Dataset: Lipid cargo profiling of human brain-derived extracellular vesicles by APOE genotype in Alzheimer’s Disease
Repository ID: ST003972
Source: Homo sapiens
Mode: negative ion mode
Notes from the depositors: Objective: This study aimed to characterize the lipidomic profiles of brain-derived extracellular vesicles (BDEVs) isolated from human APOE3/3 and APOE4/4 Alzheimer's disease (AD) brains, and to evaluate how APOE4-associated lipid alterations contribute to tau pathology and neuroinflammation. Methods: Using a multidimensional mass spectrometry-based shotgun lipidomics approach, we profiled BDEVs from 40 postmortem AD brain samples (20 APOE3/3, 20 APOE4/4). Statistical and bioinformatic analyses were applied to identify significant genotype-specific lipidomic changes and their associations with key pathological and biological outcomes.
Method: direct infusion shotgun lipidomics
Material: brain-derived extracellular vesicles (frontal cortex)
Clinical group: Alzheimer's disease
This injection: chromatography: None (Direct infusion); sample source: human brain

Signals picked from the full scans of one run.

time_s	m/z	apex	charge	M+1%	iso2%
216	572.962	6.4e4	-	-	-
216	699.982	6.3e4	-	-	-
216	841.937	6.3e4	-	-	-
216	954.930	5.8e4	-	-	-
216	872.532	5.2e4	-	-	-
218	686.955	6.1e4	-	-	-
218	756.939	5.9e4	-	-	-
218	956.926	5.3e4	-	-	-
218	909.933	5.3e4	-	-	-
218	594.965	4.5e4	-	-	-
218	577.457	5.8e4	-	-	-
218	760.553	5.6e4	-	-	-
218	708.943	5.3e4	-	-	-
218	886.945	5.2e4	-	-	-
218	601.954	5.2e4	-	-	-
218	694.958	4.8e4	-	-	-
218	620.358	4.2e4	-	-	-
219	805.505	5.4e4	-	-	-
219	856.500	5.3e4	-	-	-
219	592.364	6.9e4	-	-	-
219	826.437	6.6e4	-	-	-
219	652.954	5.6e4	-	-	-
219	840.938	5.4e4	-	-	-
219	660.555	4.7e4	-	-	-
221	551.957	6.1e4	-	-	-
221	638.369	4.8e4	-	-	-
222	619.919	7.6e4	-	-	-
222	838.597	5.5e4	-	-	-
222	627.477	4.5e4	-	-	-
222	856.933	7.7e4	-	-	-
222	703.522	5.9e4	-	-	-
222	881.522	5.5e4	-	-	-
222	752.561	5.2e4	-	-	-
222	676.445	5.0e4	-	-	-
222	670.944	4.5e4	-	-	-
222	630.209	4.1e4	-	-	-
223	991.920	7.7e4	-	-	-
223	634.338	7.4e4	-	-	-
223	726.443	6.2e4	-	-	-
223	824.941	6.1e4	-	-	-
